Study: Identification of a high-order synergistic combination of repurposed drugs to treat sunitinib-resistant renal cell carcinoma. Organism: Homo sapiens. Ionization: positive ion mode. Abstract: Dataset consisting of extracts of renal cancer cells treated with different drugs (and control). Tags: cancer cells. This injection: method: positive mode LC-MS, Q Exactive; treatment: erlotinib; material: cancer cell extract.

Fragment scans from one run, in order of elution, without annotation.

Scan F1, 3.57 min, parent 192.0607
68.9824  3.8
82.0138  6.7
86.9926  7.1
100.0240  15.3
105.0028  7.4
110.0081  10.1
118.0343  5.7
123.0130  1.4
128.0185  100.0
129.0191  1.3
146.0291  32.0
151.0344  5.0
169.0448  1.1

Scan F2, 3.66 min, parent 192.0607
68.9824  4.0
82.0138  6.6
86.9926  7.7
100.0241  15.0
105.0028  7.2
110.0081  10.4
118.0342  6.4
123.0132  1.6
128.0186  100.0
129.0196  1.5
146.0291  32.6
151.0345  5.8
169.0448  1.2

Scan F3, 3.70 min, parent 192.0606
68.9824  4.7
82.0138  6.1
86.9926  7.1
100.0240  16.1
105.0028  7.6
110.0081  11.3
118.0343  6.0
123.0134  1.3
128.0185  100.0
129.0195  2.0
146.0291  32.4
151.0345  5.3
169.0447  1.2

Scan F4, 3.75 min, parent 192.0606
68.9824  4.4
82.0138  6.6
86.9926  7.4
100.0240  17.1
105.0028  7.7
110.0081  10.1
118.0342  6.6
123.0129  1.1
128.0185  100.0
129.0193  1.9
146.0291  34.1
151.0345  5.2

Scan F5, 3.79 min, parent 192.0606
68.9824  4.5
82.0138  6.2
86.9926  7.0
100.0240  15.2
105.0028  6.7
110.0081  9.5
118.0343  5.6
123.0133  1.5
128.0185  100.0
129.0195  1.9
146.0291  31.5
151.0345  5.6

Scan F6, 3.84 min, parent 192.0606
68.9824  3.9
82.0138  6.1
86.9926  7.2
100.0240  14.7
105.0028  6.8
110.0081  10.2
118.0342  5.8
123.0133  1.2
128.0185  100.0
129.0195  2.2
146.0290  32.4
151.0344  5.5
169.0452  1.3

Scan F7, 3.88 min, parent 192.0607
68.9824  4.1
82.0138  6.3
86.9926  6.9
100.0240  16.6
105.0028  7.2
110.0082  9.5
118.0343  6.1
123.0130  1.6
128.0186  100.0
129.0197  1.9
146.0291  34.3
151.0345  5.6
169.0446  1.2

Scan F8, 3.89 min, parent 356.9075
66.8846  3.1
90.9765  100.0
124.1134  3.6
158.1817  4.0
207.1548  3.3
220.9334  42.4
229.0728  3.9
237.9068  3.8
288.9206  60.6

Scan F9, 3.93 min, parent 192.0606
68.9824  4.4
82.0138  5.8
86.9926  6.7
100.0240  16.5
105.0029  7.7
110.0081  10.6
118.0343  6.5
123.0135  1.2
128.0186  100.0
129.0194  1.8
146.0291  32.2
151.0345  5.6
169.0450  1.4

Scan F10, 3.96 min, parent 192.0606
68.9824  3.9
82.0138  5.8
86.9926  7.2
100.0240  15.1
105.0028  7.3
110.0081  9.1
118.0342  5.8
123.0132  1.5
128.0185  100.0
129.0198  1.7
146.0290  33.1
151.0344  5.3
169.0446  1.1

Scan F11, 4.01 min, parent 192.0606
68.9824  4.0
82.0138  5.9
86.9926  7.0
100.0240  15.2
105.0029  6.9
110.0081  9.7
118.0342  6.5
123.0132  1.4
128.0185  100.0
129.0192  1.8
146.0291  34.4
151.0345  5.7
169.0449  1.0

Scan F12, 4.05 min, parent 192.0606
68.9824  4.2
82.0138  6.2
86.9926  7.9
100.0240  16.5
105.0028  7.2
110.0081  9.0
118.0343  6.3
123.0132  1.5
128.0185  100.0
129.0195  2.2
146.0291  34.4
151.0345  5.7
169.0449  1.2

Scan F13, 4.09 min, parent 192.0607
68.9824  4.3
82.0138  6.5
86.9926  7.2
100.0240  14.9
105.0029  6.9
110.0082  9.9
118.0343  6.6
123.0133  1.2
128.0186  100.0
129.0197  1.8
146.0291  32.8
151.0346  5.3
169.0449  1.3

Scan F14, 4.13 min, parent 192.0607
68.9824  4.8
82.0138  6.1
86.9926  7.2
100.0240  15.7
105.0029  7.0
110.0081  10.5
118.0342  6.7
123.0133  1.6
128.0185  100.0
129.0193  2.0
146.0291  33.2
151.0344  6.0
169.0444  1.2

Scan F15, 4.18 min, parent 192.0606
68.9824  4.6
82.0138  6.7
86.9926  7.2
100.0240  14.8
105.0028  7.3
110.0081  10.0
118.0342  5.9
123.0133  1.2
128.0185  100.0
129.0195  1.9
146.0290  32.6
151.0344  5.7
169.0452  1.2

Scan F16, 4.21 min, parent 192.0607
68.9824  4.3
82.0138  6.0
86.9926  7.8
100.0240  15.7
105.0028  7.2
110.0082  9.9
118.0343  5.9
123.0132  1.4
128.0186  100.0
129.0195  2.5
146.0291  32.9
151.0346  5.8
169.0451  1.2

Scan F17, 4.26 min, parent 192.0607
68.9824  4.3
82.0138  6.3
86.9926  7.3
100.0240  15.6
105.0028  7.6
110.0082  10.3
118.0343  6.4
123.0132  1.2
128.0186  100.0
129.0196  1.9
146.0291  32.3
151.0345  5.7

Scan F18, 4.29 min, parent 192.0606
68.9824  4.2
82.0138  6.1
86.9926  7.0
100.0240  15.9
105.0028  6.5
110.0081  9.5
118.0342  6.2
123.0133  1.6
128.0185  100.0
129.0194  1.6
146.0290  33.6
151.0344  5.5
169.0449  1.3

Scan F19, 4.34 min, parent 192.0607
68.9824  3.8
82.0138  6.3
86.9926  7.0
100.0240  16.1
105.0028  6.4
110.0080  10.3
118.0342  5.9
123.0132  1.6
128.0185  100.0
129.0193  1.9
146.0290  32.7
151.0345  5.5
169.0451  1.2

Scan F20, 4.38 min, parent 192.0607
68.9824  4.2
82.0138  6.5
86.9926  7.3
100.0241  15.4
105.0029  6.9
110.0081  9.9
118.0343  6.5
123.0131  1.3
128.0186  100.0
129.0196  2.1
146.0291  33.9
151.0345  6.0
169.0449  1.6

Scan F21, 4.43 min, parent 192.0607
68.9824  4.3
82.0138  6.7
86.9926  7.6
100.0240  17.2
105.0028  7.8
110.0081  10.3
118.0342  6.5
123.0132  1.3
128.0185  100.0
129.0195  1.7
146.0290  32.8
151.0344  6.0
169.0448  1.3

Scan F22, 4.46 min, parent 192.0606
68.9824  4.3
82.0138  6.5
86.9926  6.7
100.0240  15.7
105.0028  6.8
110.0081  9.7
118.0342  6.1
123.0132  1.4
128.0185  100.0
129.0195  1.8
146.0290  33.0
151.0344  6.1
169.0451  1.2

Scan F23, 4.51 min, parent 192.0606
68.9824  4.6
82.0137  6.3
86.9925  6.8
100.0240  15.3
105.0028  7.3
110.0081  10.3
118.0342  6.4
123.0132  1.3
128.0185  100.0
129.0195  1.8
146.0290  32.6
151.0344  6.2
169.0445  1.3

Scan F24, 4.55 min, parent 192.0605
68.9824  4.5
82.0138  6.4
86.9926  7.0
100.0240  14.9
105.0028  7.9
110.0081  10.7
118.0342  6.0
123.0132  1.4
128.0185  100.0
129.0195  2.3
146.0290  33.4
151.0344  6.2
169.0449  1.1

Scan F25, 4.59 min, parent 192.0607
68.9824  4.4
82.0138  6.6
86.9926  7.6
100.0240  15.9
105.0028  7.3
110.0081  9.7
118.0342  6.7
123.0132  1.4
128.0185  100.0
129.0197  1.9
146.0290  34.2
151.0345  6.2
169.0449  1.2

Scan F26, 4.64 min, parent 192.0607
68.9824  3.8
82.0138  6.2
86.9926  6.6
100.0240  16.4
105.0028  6.8
110.0081  9.8
118.0342  6.1
123.0131  1.5
128.0185  100.0
129.0196  1.9
146.0290  33.3
151.0345  6.1
169.0450  1.3

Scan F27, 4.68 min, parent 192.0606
68.9824  3.9
82.0138  6.3
86.9926  7.4
100.0240  15.6
105.0028  7.1
110.0081  10.0
118.0343  6.1
123.0132  1.4
128.0185  100.0
129.0194  2.0
146.0291  33.3
151.0345  6.8
169.0448  1.2

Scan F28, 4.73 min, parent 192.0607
68.9824  4.1
82.0138  6.4
86.9926  7.7
100.0240  15.6
105.0028  7.5
110.0081  10.2
118.0343  6.6
123.0132  1.5
128.0185  100.0
129.0195  1.7
146.0291  34.2
151.0344  6.5
169.0446  1.5

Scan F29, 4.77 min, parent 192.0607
68.9824  4.1
82.0138  6.2
86.9926  7.3
100.0240  15.6
105.0028  6.9
110.0081  10.8
118.0342  6.6
123.0131  1.5
128.0185  100.0
129.0195  2.4
146.0290  32.7
151.0345  6.5
169.0451  1.1

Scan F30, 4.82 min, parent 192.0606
68.9824  4.4
82.0138  6.2
86.9926  6.8
100.0240  15.4
105.0028  7.6
110.0081  10.6
118.0342  6.2
123.0131  1.8
128.0185  100.0
129.0197  1.7
146.0290  30.2
151.0344  6.2
169.0448  1.2

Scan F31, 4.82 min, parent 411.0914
84.9596  7.2
90.9766  2.2
158.9264  2.7
176.9374  4.9
186.9218  3.8
204.9323  6.1
214.9171  4.6
222.9433  3.6
232.9271  31.7
250.9372  25.9
346.9066  13.2
354.8732  3.1
364.9174  13.1
411.0915  100.0

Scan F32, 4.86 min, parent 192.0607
68.9824  4.0
82.0138  6.4
86.9926  7.0
100.0240  15.9
105.0028  6.7
110.0081  10.2
118.0343  5.9
123.0132  1.3
128.0185  100.0
129.0196  2.1
146.0290  33.4
151.0345  6.4
169.0446  1.4

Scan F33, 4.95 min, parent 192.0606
68.9824  3.7
82.0138  6.1
86.9926  7.4
100.0240  15.2
105.0028  7.6
110.0081  10.6
118.0342  6.5
123.0131  1.4
128.0185  100.0
129.0196  1.9
146.0290  31.5
151.0345  5.7
169.0450  1.4

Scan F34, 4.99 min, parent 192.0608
68.9824  4.1
82.0138  6.6
86.9926  6.8
100.0240  15.8
105.0028  6.6
110.0081  10.7
118.0343  5.8
123.0132  1.3
128.0186  100.0
129.0195  1.9
146.0291  32.9
151.0345  6.5
169.0448  1.1

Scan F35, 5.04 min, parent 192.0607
68.9824  4.3
82.0138  6.4
86.9926  7.4
100.0240  15.2
105.0028  7.7
110.0081  10.7
118.0343  6.4
123.0132  1.3
128.0185  100.0
129.0195  2.3
146.0290  32.2
151.0344  6.2
169.0448  1.4

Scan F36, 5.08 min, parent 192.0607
68.9824  3.9
82.0138  6.9
86.9926  7.3
100.0240  15.9
105.0028  6.9
110.0081  10.1
118.0342  6.4
123.0134  1.4
128.0185  100.0
129.0193  2.0
146.0290  30.7
151.0345  6.1

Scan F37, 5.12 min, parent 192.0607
68.9824  4.1
82.0138  6.4
86.9926  7.0
100.0240  15.5
105.0028  7.0
110.0081  10.0
118.0342  6.2
123.0132  1.4
128.0185  100.0
129.0193  2.0
146.0290  33.4
151.0345  5.6

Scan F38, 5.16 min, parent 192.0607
68.9824  4.1
82.0138  7.2
86.9926  7.6
100.0240  16.1
105.0028  8.2
110.0081  9.9
118.0342  6.2
123.0131  1.5
128.0185  100.0
129.0193  2.1
146.0291  31.2
151.0345  6.5
169.0450  1.3

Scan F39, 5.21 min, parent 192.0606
68.9824  4.6
82.0138  6.9
86.9925  7.8
100.0240  15.8
105.0028  7.1
110.0081  9.9
118.0342  6.2
123.0132  1.5
128.0185  100.0
129.0193  1.9
146.0290  32.3
151.0344  6.8
169.0448  1.6

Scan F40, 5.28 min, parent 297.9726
84.9597  55.2
85.9631  11.2
158.9271  50.2
176.9374  31.6
186.9220  20.3
204.9311  32.5
205.9358  15.2
222.9431  16.9
232.9268  100.0
233.9306  59.4
234.9238  11.4
250.9374  93.2
251.9420  64.6
252.9353  15.2

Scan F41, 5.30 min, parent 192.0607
68.9824  4.1
82.0138  6.6
86.9926  7.0
100.0240  15.6
105.0028  7.4
110.0081  10.6
118.0342  6.0
123.0129  1.3
128.0185  100.0
129.0195  1.7
146.0290  33.9
151.0344  6.2
169.0451  1.4

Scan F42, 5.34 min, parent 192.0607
68.9824  4.2
82.0138  5.9
86.9926  7.8
100.0240  16.3
105.0028  7.0
110.0081  10.4
118.0342  5.7
123.0131  1.5
128.0185  100.0
129.0193  1.6
146.0290  32.2
151.0345  6.0
169.0450  1.4

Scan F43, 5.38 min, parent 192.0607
68.9824  4.6
82.0138  6.5
86.9926  7.2
100.0240  15.8
105.0028  7.3
110.0081  10.1
118.0342  6.6
123.0135  1.5
128.0185  100.0
129.0194  2.2
146.0290  32.8
151.0345  7.0
169.0448  1.4

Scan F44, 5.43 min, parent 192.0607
68.9824  3.7
82.0138  6.4
86.9926  7.2
100.0240  15.5
105.0028  7.0
110.0080  10.3
118.0342  6.4
123.0131  1.3
128.0185  100.0
129.0194  1.9
146.0290  31.8
151.0344  6.6
169.0447  1.3

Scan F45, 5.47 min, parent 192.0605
68.9824  4.2
82.0138  6.7
86.9926  7.4
100.0240  15.8
105.0028  7.8
110.0081  10.9
118.0342  6.7
123.0132  1.5
128.0185  100.0
129.0196  1.9
146.0290  33.0
151.0344  6.7
169.0449  1.4

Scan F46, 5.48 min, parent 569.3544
56.9653  4.9
84.9112  14.2
85.0760  100.0
98.9751  12.5
133.1007  7.5
167.0358  4.1
185.0476  21.5
203.0578  32.5
217.1573  4.4
221.0696  3.3
227.0575  9.9
245.0681  3.8
307.8546  3.4
523.2355  4.6

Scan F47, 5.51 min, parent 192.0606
68.9824  4.6
82.0137  7.1
86.9926  7.4
100.0240  16.7
105.0028  7.0
110.0081  11.1
118.0342  6.5
123.0132  1.5
128.0185  100.0
129.0193  1.8
146.0290  31.2
151.0344  6.9
169.0447  1.2

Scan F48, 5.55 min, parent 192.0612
68.9825  4.1
82.0140  6.3
86.9928  6.8
100.0243  15.3
105.0031  7.5
110.0084  10.3
118.0345  6.3
123.0134  1.3
128.0189  100.0
129.0196  2.0
146.0294  32.1
151.0349  6.5
169.0451  1.6

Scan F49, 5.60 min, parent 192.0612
68.9826  4.2
82.0140  6.4
86.9929  7.1
100.0243  16.1
105.0031  7.5
110.0084  10.0
118.0346  6.1
123.0134  1.3
128.0189  100.0
129.0198  2.2
146.0295  31.6
151.0350  6.6
169.0455  1.3

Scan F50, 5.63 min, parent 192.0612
68.9826  4.4
82.0140  6.7
86.9928  7.2
100.0243  17.2
105.0031  7.1
110.0084  9.9
118.0346  6.6
123.0136  1.3
128.0188  100.0
129.0198  1.9
146.0294  33.9
151.0349  7.1
169.0452  1.3

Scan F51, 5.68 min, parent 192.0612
68.9826  4.3
82.0140  6.3
86.9928  7.2
100.0243  16.2
105.0031  7.5
110.0084  10.4
118.0346  6.2
123.0135  1.6
128.0188  100.0
129.0198  1.7
146.0294  31.6
151.0349  7.1
169.0454  1.2

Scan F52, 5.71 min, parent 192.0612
68.9826  4.4
82.0140  6.3
86.9928  7.4
100.0243  15.9
105.0031  7.3
110.0084  10.7
118.0346  6.9
123.0134  1.2
128.0189  100.0
129.0196  2.0
146.0294  32.3
151.0348  7.3
169.0452  1.5

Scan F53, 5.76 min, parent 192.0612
68.9826  4.2
82.0140  6.6
86.9929  7.2
100.0243  15.8
105.0031  6.8
110.0084  9.6
118.0346  6.8
123.0136  1.3
128.0189  100.0
129.0201  1.5
146.0295  32.4
151.0349  6.9
169.0456  1.4

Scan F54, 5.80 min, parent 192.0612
68.9826  4.2
82.0140  6.2
86.9929  7.1
100.0243  15.8
105.0031  7.6
110.0084  10.3
118.0346  6.8
123.0135  1.4
128.0189  100.0
129.0198  2.4
146.0294  32.8
151.0349  6.8
169.0454  1.3

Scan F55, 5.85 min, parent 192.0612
68.9826  4.3
82.0140  6.4
86.9928  7.4
100.0243  16.4
105.0031  7.1
110.0084  10.7
118.0345  6.1
123.0136  1.2
128.0188  100.0
129.0197  2.2
146.0294  31.9
151.0349  7.0
169.0455  1.1

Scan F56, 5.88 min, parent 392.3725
89.0599  14.7
90.9768  100.0
151.0961  20.9
220.9334  11.7
233.0144  6.9
282.9050  24.7
300.9166  18.9
346.2940  6.3
350.8918  49.7
392.3735  18.0

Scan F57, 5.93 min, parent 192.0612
68.9826  3.8
82.0140  6.6
86.9929  7.2
100.0243  16.3
105.0031  7.3
110.0084  10.5
118.0346  6.1
123.0135  1.1
128.0189  100.0
129.0199  1.5
146.0295  32.8
151.0349  7.2
169.0453  1.5

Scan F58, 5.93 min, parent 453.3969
53.0100  5.4
89.0599  100.0
90.0635  14.4
133.0856  50.8
134.0891  11.0
232.9277  13.2
239.1480  71.5
239.2490  7.5
240.1520  26.5
282.9058  11.6

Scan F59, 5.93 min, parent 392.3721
54.0101  5.3
54.8976  6.1
82.0003  5.9
89.0600  10.7
90.9768  100.0
105.0423  7.7
123.1137  6.5
149.0236  6.3
151.0961  13.8
160.9824  7.0
220.9344  13.1
282.9050  30.2
300.9152  21.3
350.8918  46.8

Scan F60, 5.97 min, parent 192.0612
68.9826  4.6
82.0140  7.3
86.9928  7.2
100.0243  15.6
105.0031  6.8
110.0084  10.0
118.0346  6.1
123.0135  1.5
128.0189  100.0
129.0199  2.1
146.0294  32.1
151.0349  7.2
169.0453  1.5

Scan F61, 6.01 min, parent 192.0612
68.9826  4.5
82.0140  5.9
86.9928  7.9
100.0243  16.0
105.0032  7.6
110.0084  10.8
118.0346  6.4
123.0134  1.5
128.0189  100.0
129.0195  1.8
146.0295  32.2
151.0349  7.3
169.0453  1.5

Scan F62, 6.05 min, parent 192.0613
68.9826  4.2
82.0140  6.9
86.9928  8.0
100.0243  16.0
105.0031  7.1
110.0084  10.0
118.0346  7.2
123.0134  1.3
128.0189  100.0
129.0198  1.7
146.0294  32.7
151.0350  6.7
169.0452  1.4

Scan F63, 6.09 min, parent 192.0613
68.9826  3.9
82.0140  6.4
86.9928  7.1
100.0243  15.3
105.0031  7.4
110.0084  10.1
118.0346  6.0
123.0135  1.3
128.0189  100.0
129.0197  1.8
146.0295  32.0
151.0348  7.1
169.0455  1.7

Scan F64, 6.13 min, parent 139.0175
56.9654  100.0
57.0452  4.4
72.0157  1.4
81.0450  7.1
96.0809  1.6
97.0761  2.8
97.9913  5.5
98.0713  27.7
98.0965  2.2
116.0014  4.7
116.9713  7.0
121.0393  3.5
122.0713  8.5
122.0963  1.6

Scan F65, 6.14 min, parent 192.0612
68.9826  4.0
82.0140  6.0
86.9929  7.1
100.0243  15.4
105.0031  7.1
110.0084  10.1
118.0346  6.8
123.0136  1.5
128.0189  100.0
129.0196  2.2
146.0294  33.7
147.0304  1.0
151.0349  6.8
169.0453  1.3

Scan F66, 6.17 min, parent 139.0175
56.9654  100.0
57.0454  4.5
73.0780  1.7
81.0450  8.4
96.0810  2.3
97.0760  2.6
97.9916  6.9
98.0712  29.8
116.0019  3.6
116.9713  8.0
121.0395  5.1
122.0713  5.7
122.0961  1.8
131.9751  2.7

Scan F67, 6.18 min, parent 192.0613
68.9826  4.4
82.0140  6.8
86.9928  7.5
100.0243  17.1
105.0031  6.8
110.0084  9.8
118.0346  6.1
123.0136  1.5
128.0189  100.0
129.0199  2.0
146.0294  33.6
151.0349  7.1
169.0452  1.7

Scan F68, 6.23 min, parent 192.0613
68.9826  4.0
82.0140  6.7
86.9928  7.2
100.0243  15.6
105.0031  7.5
110.0085  9.7
118.0346  6.2
123.0136  1.6
128.0189  100.0
129.0200  1.6
146.0294  33.2
151.0349  7.5
169.0453  1.6

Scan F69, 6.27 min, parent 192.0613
68.9826  4.0
82.0140  6.4
86.9928  7.2
100.0243  14.7
105.0032  7.1
110.0084  10.2
118.0346  6.5
123.0138  1.1
128.0189  100.0
129.0199  2.1
146.0295  33.9
151.0349  7.5
169.0453  1.7

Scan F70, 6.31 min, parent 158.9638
75.0559  4.5
84.9599  6.8
90.9768  100.0
114.9043  5.0
128.0191  5.3
155.8393  5.7

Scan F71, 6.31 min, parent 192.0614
68.9826  4.1
82.0141  6.2
86.9929  7.1
100.0243  16.3
105.0032  6.6
110.0085  8.8
118.0346  6.4
123.0137  1.1
128.0190  100.0
129.0198  1.9
146.0295  31.5
151.0350  7.4
169.0453  1.9

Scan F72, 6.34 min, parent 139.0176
56.0500  3.4
56.9654  78.7
57.0453  15.4
81.0450  21.8
96.0807  4.2
97.0760  7.4
97.9912  4.3
98.0713  100.0
98.0964  3.9
99.0556  3.5
116.9716  10.0
121.0392  6.2
122.0707  17.1
122.0958  4.8

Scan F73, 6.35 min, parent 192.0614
68.9826  4.1
82.0141  6.5
86.9929  7.3
100.0244  15.7
105.0032  7.2
110.0085  9.6
118.0346  6.5
123.0137  1.2
128.0190  100.0
129.0200  1.8
146.0295  33.2
151.0350  7.1
169.0454  1.8

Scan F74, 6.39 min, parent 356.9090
90.9768  100.0
134.1003  6.6
213.8539  6.9
220.9339  37.8
288.9203  50.6
337.4065  7.3

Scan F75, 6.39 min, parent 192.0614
68.9826  3.8
82.0140  6.0
86.9929  7.2
100.0244  14.4
105.0032  6.4
110.0085  9.9
118.0346  6.9
123.0135  1.3
128.0189  100.0
129.0196  1.8
146.0295  31.7
151.0350  7.0
169.0457  1.6

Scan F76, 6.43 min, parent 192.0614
68.9826  4.3
82.0141  6.5
86.9929  7.3
100.0244  14.9
105.0032  7.3
110.0085  10.1
118.0346  6.9
123.0133  1.4
128.0190  100.0
129.0197  1.8
146.0295  32.5
151.0349  7.7
169.0459  1.5

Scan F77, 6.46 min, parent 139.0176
54.0344  4.2
56.9654  62.8
57.0454  16.0
71.0609  3.8
81.0448  26.0
97.0761  8.1
98.0713  100.0
98.0965  4.0
99.0553  3.3
112.0865  4.7
113.9633  4.0
116.9715  7.3
121.0394  10.1
122.0711  17.7

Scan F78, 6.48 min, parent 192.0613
68.9826  4.4
82.0140  6.0
86.9928  6.3
100.0243  15.6
105.0031  7.4
110.0084  9.1
118.0347  6.2
123.0137  1.5
128.0189  100.0
129.0196  1.9
146.0295  34.8
151.0349  8.0
169.0458  1.7

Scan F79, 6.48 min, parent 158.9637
54.8981  3.9
72.0813  7.1
72.8834  4.1
90.9768  100.0
91.0485  4.1

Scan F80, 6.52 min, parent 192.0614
68.9826  3.9
82.0141  6.7
86.9929  7.4
100.0243  17.4
105.0031  6.9
110.0085  10.7
118.0347  5.7
123.0136  1.4
128.0189  100.0
129.0196  2.1
146.0295  31.2
151.0349  7.2
151.0974  1.3
169.0454  1.3

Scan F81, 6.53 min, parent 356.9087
60.0495  5.9
90.9767  100.0
101.9178  6.1
217.0666  6.1
220.9335  50.4
288.9216  61.1

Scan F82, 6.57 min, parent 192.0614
68.9825  4.4
82.0140  6.5
86.9928  7.3
100.0243  16.5
105.0031  7.3
110.0084  10.7
118.0346  6.2
123.0134  1.7
128.0189  100.0
129.0199  1.9
146.0295  32.1
151.0349  6.7
151.0973  1.4
169.0453  1.2

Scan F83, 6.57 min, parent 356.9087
90.9767  100.0
220.9337  46.5
288.9211  53.5

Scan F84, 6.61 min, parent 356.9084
90.9768  100.0
134.9458  2.7
170.9578  3.5
220.9343  35.8
223.0914  2.5
246.1044  3.4
288.9210  48.5
353.1241  2.8

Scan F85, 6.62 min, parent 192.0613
68.9826  3.4
82.0140  6.4
86.9929  7.3
100.0244  16.0
105.0031  7.2
110.0083  10.1
110.0709  1.9
118.0345  5.7
123.0135  1.6
128.0189  100.0
129.0199  2.2
146.0295  32.5
151.0351  7.9
151.0975  2.9

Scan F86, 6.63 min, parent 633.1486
74.9381  4.5
76.8907  4.4
83.8973  4.1
96.8538  4.9
153.0389  4.5
264.2683  10.9
266.2841  7.9
314.1011  5.0
489.9412  5.0
633.1491  100.0

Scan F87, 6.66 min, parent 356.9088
90.9768  100.0
127.0429  3.4
165.9301  3.5
220.9339  37.8
258.0602  3.5
288.9212  55.9
320.8604  4.0
321.1166  3.6
338.8716  4.9

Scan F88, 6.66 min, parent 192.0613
68.9826  3.8
82.0141  5.7
86.9928  6.9
100.0243  15.6
105.0031  6.0
109.0758  1.7
110.0084  8.4
110.0712  1.5
118.0347  5.9
128.0189  100.0
129.0200  2.1
146.0295  33.1
151.0347  8.0
151.0973  3.7

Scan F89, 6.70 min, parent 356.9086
90.9767  100.0
157.9662  4.4
220.9342  42.5
288.9207  51.1

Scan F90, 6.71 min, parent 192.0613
68.9826  4.8
82.0141  6.4
86.9929  7.1
100.0244  14.5
105.0031  7.6
110.0084  10.3
118.0347  5.4
128.0189  100.0
129.0204  1.9
146.0295  29.4
150.1025  1.7
151.0350  6.8
151.0973  3.6
169.0455  1.7

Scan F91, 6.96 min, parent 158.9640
66.0345  2.1
72.0812  3.0
87.0555  2.0
90.9770  100.0
100.0758  3.3
